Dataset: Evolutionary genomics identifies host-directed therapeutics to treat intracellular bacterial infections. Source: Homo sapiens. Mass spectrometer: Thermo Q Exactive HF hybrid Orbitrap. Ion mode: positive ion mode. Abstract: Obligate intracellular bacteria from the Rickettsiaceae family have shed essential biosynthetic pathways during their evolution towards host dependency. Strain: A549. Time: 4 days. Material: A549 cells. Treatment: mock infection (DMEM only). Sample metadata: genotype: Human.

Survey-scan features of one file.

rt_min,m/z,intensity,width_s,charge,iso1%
9.56,88.7870,2.6e5,3,-,-
9.56,68.7619,2.6e5,3,-,-
9.57,367.1391,2.2e6,7,1,11
9.57,129.1022,1.0e6,3,-,-
9.57,317.1928,6.3e5,3,-,-
9.57,148.1098,6.0e5,3,-,-
9.57,281.1500,5.8e5,2,-,-
9.57,286.1815,5.8e5,3,-,-
9.57,250.0932,5.5e5,3,-,-
9.57,428.1757,4.3e5,3,-,-
9.57,470.1644,3.0e5,3,-,-
9.57,821.4803,2.8e5,2,-,-
9.57,165.1001,2.6e5,3,-,-
9.57,437.9165,2.6e5,7,3,116
9.57,801.9335,2.5e5,3,-,-
9.57,360.2239,2.4e5,3,-,-
9.58,491.3012,3.4e5,4,2,45
9.58,433.2443,2.3e5,3,3,86
9.58,216.6318,5.1e5,3,-,-
9.58,462.2870,2.9e5,2,-,-
9.59,184.0808,1.7e6,11,-,-
9.59,184.1173,5.8e5,3,-,-
9.59,336.1400,4.7e5,3,-,-
9.59,645.5669,4.4e5,3,2,78
9.59,301.1866,4.2e5,4,-,-
9.59,741.7164,3.2e5,1,3,102
9.59,510.1705,2.5e5,3,-,-
9.60,534.3194,1.9e6,3,2,53
9.60,504.2945,1.0e6,2,3,62
9.60,318.2024,8.2e5,3,-,-
9.60,285.6894,7.3e5,3,-,-
9.60,603.3486,7.2e5,3,3,137
9.60,222.6556,5.7e5,3,2,16
9.60,286.1576,4.7e5,3,-,-
9.60,517.0559,4.0e5,5,-,-
9.60,499.1163,3.7e5,2,-,-
9.60,152.0566,3.6e5,3,-,-
9.60,645.3162,3.4e5,3,2,106
9.60,235.0922,3.1e5,2,-,-
9.60,401.2141,2.5e5,6,-,-
